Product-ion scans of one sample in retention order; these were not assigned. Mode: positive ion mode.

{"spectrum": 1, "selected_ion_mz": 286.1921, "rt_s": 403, "data": [[186.0569, 1.000], [175.0658, 0.523], [188.0731, 0.219], [187.0567, 0.188], [202.0887, 0.161], [200.0755, 0.121], [201.0839, 0.086], [147.0718, 0.082], [174.0575, 0.082], [200.2011, 0.068], [148.0670, 0.064], [185.0766, 0.062], [176.0586, 0.060], [93.0618, 0.059], [227.0742, 0.059], [92.0623, 0.057], [190.0872, 0.057], [203.0610, 0.057], [144.0462, 0.053], [162.0561, 0.049], [189.0735, 0.049], [246.1594, 0.049]]}

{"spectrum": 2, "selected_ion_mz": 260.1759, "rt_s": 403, "data": [[175.0627, 1.000], [186.0615, 0.234], [146.0574, 0.161], [258.1500, 0.141], [147.0733, 0.125], [189.0735, 0.125], [174.0550, 0.122], [201.0768, 0.109], [188.0853, 0.102], [187.1145, 0.086], [148.0980, 0.082], [159.0759, 0.082], [176.0640, 0.082], [217.1670, 0.066]]}

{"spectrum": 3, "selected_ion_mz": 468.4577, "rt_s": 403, "data": [[368.3565, 1.000], [172.1135, 0.614], [311.2955, 0.602], [369.3492, 0.331], [328.3299, 0.182], [286.0435, 0.169], [268.0249, 0.136], [102.0876, 0.131], [85.0992, 0.127], [191.0551, 0.123], [312.3511, 0.114], [142.0717, 0.110], [116.0546, 0.089], [465.3184, 0.055]]}

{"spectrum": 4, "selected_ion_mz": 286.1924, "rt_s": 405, "data": [[186.0565, 1.000], [175.0644, 0.489], [200.0665, 0.182], [176.0655, 0.140], [188.0766, 0.114], [146.0593, 0.103], [145.0583, 0.078], [147.0690, 0.078], [201.0776, 0.078], [174.0556, 0.069], [180.0822, 0.061], [185.0835, 0.061], [198.0881, 0.060], [119.0657, 0.057], [149.0542, 0.054], [130.0679, 0.048], [134.0557, 0.048], [153.0177, 0.044], [284.1720, 0.044], [148.0676, 0.043], [230.1299, 0.041], [115.0593, 0.040]]}

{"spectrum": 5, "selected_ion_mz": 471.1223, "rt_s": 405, "data": [[172.1177, 1.000], [116.0549, 0.373], [368.3550, 0.313], [311.2845, 0.189], [173.1188, 0.094], [468.4529, 0.094], [268.1616, 0.085], [469.4441, 0.083], [369.3478, 0.081], [286.0400, 0.076], [156.1001, 0.071], [313.3055, 0.069], [387.1200, 0.069], [328.3284, 0.067], [256.0581, 0.060], [314.2991, 0.060], [205.9421, 0.055], [185.0426, 0.053], [259.2091, 0.053], [312.2910, 0.051], [329.3320, 0.041]]}

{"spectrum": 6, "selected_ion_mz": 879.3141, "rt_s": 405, "data": [[471.1051, 1.000], [473.1040, 0.281], [472.1027, 0.223], [172.1209, 0.141], [116.0527, 0.070], [268.0196, 0.058], [260.1541, 0.050], [247.2115, 0.049], [216.0796, 0.046], [475.0978, 0.046], [596.3065, 0.044], [474.1089, 0.040], [550.2881, 0.040], [283.1555, 0.037], [286.0324, 0.037], [270.0341, 0.029], [298.9980, 0.028], [439.0681, 0.026], [548.4058, 0.025], [470.9068, 0.024]]}

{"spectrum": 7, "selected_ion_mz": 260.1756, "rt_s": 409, "data": [[175.0632, 1.000], [147.0660, 0.369], [146.0652, 0.337], [188.0831, 0.261], [159.0671, 0.245], [160.0744, 0.229], [189.0765, 0.197], [258.1817, 0.137], [176.0672, 0.108], [158.0567, 0.104], [201.0770, 0.084], [240.2850, 0.076], [186.0703, 0.056]]}

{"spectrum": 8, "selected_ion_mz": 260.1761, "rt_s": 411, "data": [[175.0647, 1.000], [146.0610, 0.223], [186.0628, 0.219], [200.0751, 0.142], [147.0684, 0.128], [176.0639, 0.117], [129.0591, 0.113], [173.0777, 0.109], [174.0587, 0.091], [217.0921, 0.088], [172.0729, 0.077], [187.0591, 0.073], [258.1476, 0.073], [188.0921, 0.066]]}

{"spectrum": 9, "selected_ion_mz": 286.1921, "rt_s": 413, "data": [[186.0561, 1.000], [175.0621, 0.716], [188.0730, 0.277], [187.0517, 0.127], [147.0679, 0.118], [200.0815, 0.114], [174.0535, 0.086], [146.0624, 0.081], [201.0862, 0.078], [202.0896, 0.077], [199.0937, 0.061], [159.0681, 0.056], [130.1185, 0.055], [160.0746, 0.048], [170.0514, 0.046], [217.9571, 0.044], [214.0839, 0.043], [284.1425, 0.042], [184.0865, 0.041], [189.0871, 0.038], [284.2798, 0.038], [158.0970, 0.037]]}

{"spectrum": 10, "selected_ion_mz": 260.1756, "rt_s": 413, "data": [[175.0639, 1.000], [188.0744, 0.411], [186.0591, 0.355], [146.0636, 0.249], [187.0592, 0.184], [258.1527, 0.165], [147.0728, 0.128], [176.0589, 0.128], [159.0660, 0.106], [160.0746, 0.106], [189.0724, 0.103], [200.0662, 0.103], [180.0733, 0.097], [130.0603, 0.090], [202.0939, 0.090], [243.1690, 0.090], [148.0673, 0.078], [174.0551, 0.078], [212.1064, 0.065]]}

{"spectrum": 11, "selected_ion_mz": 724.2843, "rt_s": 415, "data": [[683.2307, 1.000], [685.2291, 0.523], [684.2355, 0.340], [667.2007, 0.152], [686.2366, 0.120], [415.1096, 0.073], [399.0755, 0.067], [335.0374, 0.065], [359.0480, 0.065], [669.2104, 0.048], [721.3548, 0.048], [722.3540, 0.045], [627.1704, 0.043], [668.2028, 0.041], [361.0465, 0.038], [685.4370, 0.036], [378.0685, 0.034], [417.1081, 0.030], [593.4918, 0.030], [493.1750, 0.029], [390.0469, 0.028], [333.0329, 0.028]]}

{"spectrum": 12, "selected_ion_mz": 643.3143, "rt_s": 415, "data": [[194.0450, 1.000], [453.1893, 0.780], [335.1074, 0.756], [588.0851, 0.756], [260.1640, 0.732], [255.2425, 0.707], [143.0767, 0.658], [271.2176, 0.634], [509.1754, 0.634], [286.1769, 0.610], [311.3001, 0.610], [311.1652, 0.585], [288.1902, 0.561], [336.1933, 0.537], [454.1125, 0.537], [510.1827, 0.537], [283.2685, 0.512], [393.3267, 0.512], [201.7920, 0.488]]}

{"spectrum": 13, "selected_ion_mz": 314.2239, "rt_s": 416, "data": [[188.0731, 1.000], [175.0639, 0.753], [162.1295, 0.550], [171.0963, 0.483], [272.2368, 0.483], [99.0455, 0.438], [312.1891, 0.416], [162.0565, 0.360], [186.0736, 0.348], [258.1426, 0.348], [118.0662, 0.337], [189.0960, 0.314], [133.0650, 0.281], [184.0898, 0.225], [202.0909, 0.225], [200.0753, 0.213], [226.0865, 0.213], [174.0566, 0.168]]}

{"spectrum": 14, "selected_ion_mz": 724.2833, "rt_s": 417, "data": [[683.2292, 1.000], [685.2297, 0.284], [684.2321, 0.136], [667.1908, 0.123], [686.2297, 0.110], [668.2102, 0.071], [433.1215, 0.055], [361.0518, 0.050], [415.1062, 0.049], [722.3408, 0.046], [333.0318, 0.041], [359.0432, 0.040], [627.1693, 0.040], [399.0711, 0.038], [721.3533, 0.037], [241.1967, 0.036], [335.7957, 0.035], [381.0574, 0.030], [669.2037, 0.029], [332.2311, 0.029], [417.1158, 0.029], [435.1093, 0.027]]}

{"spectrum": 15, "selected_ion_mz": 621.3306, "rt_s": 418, "data": [[223.0516, 1.000], [509.1842, 0.808], [453.1197, 0.453], [279.1147, 0.443], [335.1756, 0.313], [271.2050, 0.308], [510.1908, 0.241], [297.1298, 0.170], [241.0743, 0.160], [215.1481, 0.153], [565.2401, 0.153], [143.0841, 0.123], [280.1210, 0.106], [336.1785, 0.106], [213.1593, 0.103], [281.1223, 0.099], [619.4048, 0.099], [272.2049, 0.094], [455.1259, 0.086], [462.1883, 0.086], [147.1148, 0.081], [227.0465, 0.081]]}

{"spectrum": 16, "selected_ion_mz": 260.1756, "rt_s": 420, "data": [[175.0614, 1.000], [147.0686, 0.282], [187.0630, 0.215], [188.0751, 0.187], [146.0627, 0.159], [258.1473, 0.113], [203.0979, 0.110], [174.0520, 0.101], [186.0626, 0.101], [172.0732, 0.098], [214.0790, 0.098], [176.0682, 0.092], [201.0774, 0.058], [202.0909, 0.058]]}

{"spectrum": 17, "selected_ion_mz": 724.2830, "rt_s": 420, "data": [[683.2336, 1.000], [685.2313, 0.392], [684.2358, 0.269], [667.2024, 0.156], [668.2063, 0.070], [359.0507, 0.065], [686.2321, 0.052], [415.1188, 0.048], [611.1362, 0.041], [627.1626, 0.040], [493.1552, 0.037], [399.0833, 0.036], [685.4303, 0.036], [297.1050, 0.032], [479.0406, 0.030], [629.1658, 0.029], [381.0688, 0.028], [383.0600, 0.028], [705.4641, 0.027], [434.1267, 0.026], [379.0573, 0.025], [417.1033, 0.025]]}

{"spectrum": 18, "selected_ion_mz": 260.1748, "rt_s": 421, "data": [[175.0644, 1.000], [176.0664, 0.280], [147.0667, 0.268], [186.0585, 0.255], [146.0604, 0.190], [187.0596, 0.159], [154.0681, 0.118], [177.0671, 0.115], [129.0594, 0.106], [144.0391, 0.106], [157.0891, 0.093], [158.0785, 0.090], [185.0860, 0.090], [162.1298, 0.084], [188.0765, 0.081], [204.0986, 0.081], [240.0784, 0.078], [258.1533, 0.075], [189.0788, 0.065], [162.0648, 0.059], [169.0849, 0.059]]}

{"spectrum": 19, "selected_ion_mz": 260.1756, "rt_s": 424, "data": [[175.0636, 1.000], [186.0559, 0.374], [147.0709, 0.302], [176.0665, 0.294], [258.1568, 0.236], [159.0683, 0.223], [189.0786, 0.159], [201.0865, 0.146], [188.0746, 0.126], [119.0795, 0.102], [200.0812, 0.091], [172.0732, 0.085], [130.0677, 0.074], [133.0578, 0.071], [204.0802, 0.066], [129.0521, 0.063], [202.0910, 0.060]]}

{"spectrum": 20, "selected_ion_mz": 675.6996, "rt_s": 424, "data": [[338.3432, 1.000], [321.3147, 0.279], [339.3473, 0.271], [303.3069, 0.121], [198.1865, 0.082], [240.2361, 0.076], [163.1434, 0.074], [128.1077, 0.068], [221.2253, 0.067], [296.2869, 0.064], [111.1146, 0.061], [195.1743, 0.057], [114.0904, 0.056], [304.3070, 0.055], [95.0835, 0.054], [170.1556, 0.050], [191.1790, 0.050], [268.2596, 0.046], [179.1766, 0.045], [322.3183, 0.045], [340.3551, 0.045], [121.1020, 0.044]]}

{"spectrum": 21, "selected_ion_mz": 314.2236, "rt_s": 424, "data": [[175.0645, 1.000], [146.0587, 0.384], [188.0691, 0.368], [186.0567, 0.278], [312.1980, 0.165], [162.0565, 0.158], [312.3100, 0.143], [174.0520, 0.135], [216.0888, 0.132], [189.0786, 0.128], [214.0832, 0.113], [198.0969, 0.102], [244.1343, 0.098], [199.0670, 0.079], [202.0819, 0.079], [286.2202, 0.079], [297.3358, 0.079]]}

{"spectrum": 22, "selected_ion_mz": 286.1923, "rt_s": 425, "data": [[186.0546, 1.000], [175.0634, 0.765], [146.0605, 0.236], [188.0737, 0.191], [187.0616, 0.176], [174.0554, 0.101], [176.0714, 0.093], [159.0683, 0.089], [203.0980, 0.085], [202.0864, 0.079], [200.0747, 0.075], [172.0764, 0.071], [190.0849, 0.071], [240.2361, 0.055], [144.0237, 0.050], [177.0792, 0.047], [199.1299, 0.045], [216.0982, 0.045], [131.0655, 0.043], [128.0548, 0.041], [198.0969, 0.041], [162.0523, 0.039]]}

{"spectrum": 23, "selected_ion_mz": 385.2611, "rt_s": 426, "data": [[273.1227, 1.000], [160.9962, 0.803], [102.0121, 0.213], [274.1285, 0.173], [275.1212, 0.079], [162.9952, 0.066], [118.9752, 0.064], [161.9997, 0.043], [272.1949, 0.041], [231.1040, 0.036], [233.0882, 0.036], [239.7720, 0.034], [214.1350, 0.030], [98.9821, 0.029], [338.3356, 0.028], [240.0485, 0.026], [120.0552, 0.026], [84.9854, 0.024], [119.9714, 0.024], [276.1102, 0.024], [77.0168, 0.022], [109.1015, 0.021]]}

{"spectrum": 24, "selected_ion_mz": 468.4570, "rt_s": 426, "data": [[368.3544, 1.000], [311.2955, 0.481], [328.3281, 0.295], [172.1176, 0.276], [369.3553, 0.183], [285.0461, 0.103], [102.0907, 0.101], [312.2963, 0.101], [298.6892, 0.096], [133.0872, 0.090], [445.3135, 0.078], [199.1029, 0.070], [466.4023, 0.067], [412.3666, 0.065], [419.4194, 0.062], [123.1335, 0.059], [184.1764, 0.057], [242.2061, 0.054], [286.0369, 0.052], [116.0562, 0.049], [465.3520, 0.049]]}

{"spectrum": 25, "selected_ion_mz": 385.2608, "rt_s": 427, "data": [[273.1239, 1.000], [160.9965, 0.708], [102.0133, 0.275], [274.1248, 0.110], [118.9735, 0.102], [275.1197, 0.099], [162.9922, 0.075], [103.0159, 0.040], [161.9959, 0.039], [231.1034, 0.034]]}

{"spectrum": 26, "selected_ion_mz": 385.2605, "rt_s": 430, "data": [[273.1218, 1.000], [160.9964, 0.682], [102.0116, 0.198], [274.1237, 0.147], [118.9742, 0.104], [275.1234, 0.068], [162.9923, 0.042], [161.9949, 0.033], [382.2777, 0.033], [104.0030, 0.032], [231.0992, 0.031], [126.0360, 0.029], [375.8039, 0.020]]}

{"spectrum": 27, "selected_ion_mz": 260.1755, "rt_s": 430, "data": [[175.0635, 1.000], [258.1449, 0.158], [176.0660, 0.113], [186.0631, 0.095], [188.0771, 0.095], [187.0593, 0.086], [159.0632, 0.083], [147.0644, 0.077], [146.0605, 0.074], [162.0611, 0.073], [202.0858, 0.052], [105.0325, 0.051], [200.1114, 0.048], [190.0877, 0.045], [248.1340, 0.043], [174.0607, 0.042], [172.0821, 0.039], [173.0779, 0.039], [118.0731, 0.036], [215.1248, 0.036], [129.0665, 0.034], [177.0753, 0.034]]}

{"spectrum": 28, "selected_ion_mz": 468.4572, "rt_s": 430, "data": [[368.3495, 1.000], [311.2944, 0.885], [369.3553, 0.651], [172.1132, 0.434], [328.3238, 0.353], [102.0916, 0.170], [116.0526, 0.115], [389.3173, 0.102], [466.5223, 0.102], [329.3104, 0.094], [312.3018, 0.089], [370.3624, 0.089], [429.3192, 0.089], [286.0476, 0.081]]}

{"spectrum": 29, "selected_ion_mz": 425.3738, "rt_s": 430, "data": [[142.9319, 1.000], [303.7777, 0.791], [376.3107, 0.651], [357.1369, 0.628], [163.1211, 0.442], [192.9987, 0.442], [264.1061, 0.442], [378.4032, 0.442]]}

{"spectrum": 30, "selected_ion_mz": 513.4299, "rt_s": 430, "data": [[260.1640, 1.000], [312.3018, 0.706], [288.2017, 0.686], [511.3496, 0.686], [119.0864, 0.647], [107.0870, 0.627], [172.1179, 0.529], [426.3661, 0.529], [474.3261, 0.529], [313.1923, 0.510], [470.2952, 0.470], [494.4694, 0.470], [471.3878, 0.451], [286.1732, 0.431], [279.2859, 0.412], [471.0972, 0.412], [510.4996, 0.412], [173.1115, 0.392]]}

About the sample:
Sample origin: Pseudomonas aeruginosa
MS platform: microTOF LC
Preparation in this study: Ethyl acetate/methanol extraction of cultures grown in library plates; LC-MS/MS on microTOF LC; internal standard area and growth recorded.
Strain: PA14
Genotype: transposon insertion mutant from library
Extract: ethyl acetate/methanol
Project: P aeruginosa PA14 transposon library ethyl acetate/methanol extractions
